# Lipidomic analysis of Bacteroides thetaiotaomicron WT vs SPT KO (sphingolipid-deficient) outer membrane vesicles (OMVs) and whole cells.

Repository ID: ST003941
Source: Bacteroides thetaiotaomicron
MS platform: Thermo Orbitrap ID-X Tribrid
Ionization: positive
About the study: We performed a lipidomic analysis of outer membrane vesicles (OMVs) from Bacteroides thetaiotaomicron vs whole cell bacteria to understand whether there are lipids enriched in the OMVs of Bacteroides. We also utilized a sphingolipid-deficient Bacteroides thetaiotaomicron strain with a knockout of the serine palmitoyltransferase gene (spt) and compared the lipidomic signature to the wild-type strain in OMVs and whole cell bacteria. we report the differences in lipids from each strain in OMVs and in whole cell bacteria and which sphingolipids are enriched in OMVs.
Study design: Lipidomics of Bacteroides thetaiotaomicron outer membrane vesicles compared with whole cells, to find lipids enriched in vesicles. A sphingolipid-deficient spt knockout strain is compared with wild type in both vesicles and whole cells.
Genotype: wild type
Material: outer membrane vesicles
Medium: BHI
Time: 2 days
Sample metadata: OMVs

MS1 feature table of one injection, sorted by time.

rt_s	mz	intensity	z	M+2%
285	544.385	8.1e4	1	-
285	297.240	5.9e4	-	-
285	479.175	5.6e4	-	-
285	577.107	5.5e4	-	-
285	429.198	5.0e4	-	-
285	329.245	1.6e5	1	-
285	500.358	1.5e5	1	-
285	461.165	1.1e5	1	-
285	515.136	1.1e5	1	-
285	397.201	8.4e4	1	19
285	619.095	6.0e4	-	-
285	289.253	5.9e4	-	-
285	633.111	5.0e4	-	-
286	327.253	6.8e4	1	-
286	456.332	3.1e5	1	-
286	305.247	1.2e5	1	-
286	286.274	9.2e4	-	-
286	327.229	5.8e4	-	-
287	404.301	9.2e4	-	-
287	308.256	7.7e4	-	-
287	409.256	6.6e4	-	-
287	421.340	1.8e5	1	-
287	296.295	8.3e4	-	-
287	242.248	5.9e4	-	-
288	399.358	3.2e5	1	-
288	412.306	3.0e5	1	-
288	299.258	1.3e5	1	-
288	392.881	5.5e4	-	-
288	548.379	5.9e4	-	-
289	391.306	1.3e5	1	-
289	369.261	1.0e5	1	-
289	209.102	7.8e4	-	-
289	332.256	6.6e4	-	-
289	364.306	5.4e4	-	-
289	253.128	2.9e5	1	-
289	367.246	2.2e5	1	-
289	533.280	1.3e5	1	-
289	457.314	1.2e5	1	-
289	413.288	8.4e4	1	-
289	455.327	6.8e4	2	-
290	435.332	2.3e5	1	-
290	804.568	7.9e4	1	-
290	433.314	7.1e4	2	-
290	287.237	6.0e4	-	-
290	297.154	5.3e4	-	-
290	760.542	2.0e5	1	14
290	312.362	1.3e5	1	-
290	411.301	6.5e4	2	-
290	402.216	5.7e4	-	-
291	351.251	1.4e5	1	-
291	407.171	1.8e5	1	-
291	335.294	1.2e5	1	-
292	305.247	5.4e4	-	-
292	392.314	2.2e5	1	-
292	443.313	1.1e5	1	-
292	367.179	7.3e4	-	-
292	454.278	1.5e5	1	-
292	303.229	1.3e5	1	-
292	430.389	9.7e4	1	-
293	300.290	6.3e4	-	-
294	285.221	1.6e5	1	-
294	312.326	2.5e5	1	-
294	451.225	2.2e5	1	-
294	494.369	1.8e5	1	-
294	727.451	7.6e4	2	-
294	299.258	7.5e4	-	-
295	280.263	3.7e5	1	-
295	302.245	3.6e5	1	-
295	705.438	1.1e5	2	-
295	263.237	8.4e4	-	-
296	314.342	3.4e5	1	-
296	683.424	1.5e5	2	-
296	661.411	2.3e5	2	-
296	878.642	7.9e4	1	-
296	639.398	2.7e5	2	-
296	834.615	1.2e5	1	-
296	520.395	9.7e4	2	-
296	448.338	5.6e4	2	-
297	242.211	8.6e4	1	-
297	408.288	6.9e4	-	-
297	384.347	5.5e4	-	-
297	617.385	3.4e5	2	-
297	790.589	1.9e5	1	11
297	1172.710	8.8e4	1	31
297	403.306	8.4e4	1	-
297	426.325	5.1e4	2	-
298	595.372	3.9e5	2	-
298	746.563	3.6e5	1	9
298	1128.684	1.3e5	1	24
298	551.346	3.7e5	2	-
298	369.384	8.6e4	1	-
298	327.337	7.7e4	1	-
298	349.319	5.5e4	-	-
298	1084.657	1.8e5	1	27
298	374.303	1.5e5	-	-
298	319.300	9.2e4	1	-
299	529.333	2.7e5	2	-
299	1040.631	2.2e5	1	24
299	228.196	1.2e5	-	-
299	327.301	8.8e4	-	-
299	400.379	7.9e4	1	-
299	335.294	5.3e4	-	-
299	996.605	3.1e5	1	23
299	507.319	1.8e5	2	-
300	952.579	3.3e5	1	20
300	239.149	2.0e5	1	-
300	485.306	7.6e4	2	-
300	465.379	6.2e4	1	-
300	350.327	5.6e4	-	-
300	443.334	5.6e4	-	-
300	908.552	3.2e5	1	24
301	864.526	3.0e5	1	18
301	430.389	1.8e5	1	-
301	433.331	5.9e4	-	-
301	820.500	2.5e5	1	20
302	776.474	2.1e5	1	16
302	532.338	6.3e4	1	-
302	300.290	4.1e5	1	-
302	732.447	1.6e5	1	10
303	403.231	1.7e5	-	-
303	688.421	1.1e5	1	-
303	531.274	9.9e4	-	-
303	374.363	6.8e4	-	-
303	644.395	6.0e4	1	-
303	289.274	5.8e4	-	-
303	341.316	1.1e5	1	-
303	333.300	1.1e5	1	-
303	355.070	1.0e5	1	13
303	371.101	9.9e4	1	-
304	377.266	8.6e4	1	-
304	298.274	6.2e4	-	-
304	737.388	5.9e4	1	-
305	421.187	9.0e4	-	-
306	278.245	3.9e5	1	-
306	354.337	8.8e4	1	-
307	449.347	1.9e5	1	-
307	383.277	1.6e5	1	-
307	397.293	1.5e5	1	-
307	378.322	1.0e5	1	-
307	405.321	7.8e4	1	-
307	730.532	2.8e5	1	9
307	253.128	2.1e5	1	-
307	549.416	1.5e5	2	-
307	774.558	1.1e5	1	-
307	471.329	9.5e4	-	-
307	456.864	6.7e4	-	-
307	427.303	5.8e4	-	-
308	585.427	5.7e4	-	-
308	430.389	1.0e5	1	-
309	452.870	1.9e5	-	-
309	454.867	1.7e5	1	-
309	450.873	1.1e5	-	-
309	420.912	8.2e4	-	-
309	270.279	7.8e4	-	-
309	583.385	2.3e5	1	-
309	531.274	1.5e5	1	-
309	302.938	1.1e5	-	-
309	588.341	6.5e4	-	-
310	600.325	1.7e5	1	-
310	594.308	1.6e5	1	-
310	616.290	6.9e4	-	-
310	608.324	5.4e4	1	-
310	295.261	1.0e5	1	-
310	553.256	5.7e4	-	-
312	508.385	1.0e5	1	-
312	329.194	4.1e5	1	-
314	228.933	2.9e5	-	-
314	400.879	2.4e5	-	-
314	324.893	1.3e5	-	-
314	270.921	1.1e5	-	-
314	918.502	8.5e4	-	-
314	428.852	7.5e4	-	-
315	332.892	2.0e5	-	-
315	760.578	1.7e5	1	-
315	803.262	1.5e5	-	-
315	352.925	1.3e5	-	-
315	386.864	1.2e5	-	-
315	344.316	9.5e4	-	-
315	694.803	8.8e4	-	-
315	256.906	8.8e4	-	-
315	718.324	7.7e4	-	-
315	426.879	6.7e4	-	-
315	284.937	6.2e4	-	-
315	270.279	5.5e4	-	-
315	440.894	5.5e4	-	-
315	386.900	5.4e4	-	-
315	485.857	5.2e4	-	-
315	735.274	3.7e5	1	-
315	655.302	3.1e5	-	-
315	716.552	3.0e5	1	-
315	727.275	2.8e5	-	-
315	1293.109	2.3e5	2	-
315	645.819	2.2e5	2	-
315	1273.602	2.0e5	1	-
315	687.795	1.6e5	2	-
315	789.246	1.5e5	-	-
315	710.395	1.5e5	1	-
315	758.380	1.3e5	-	-
315	667.274	1.3e5	2	-
315	804.604	1.2e5	1	-
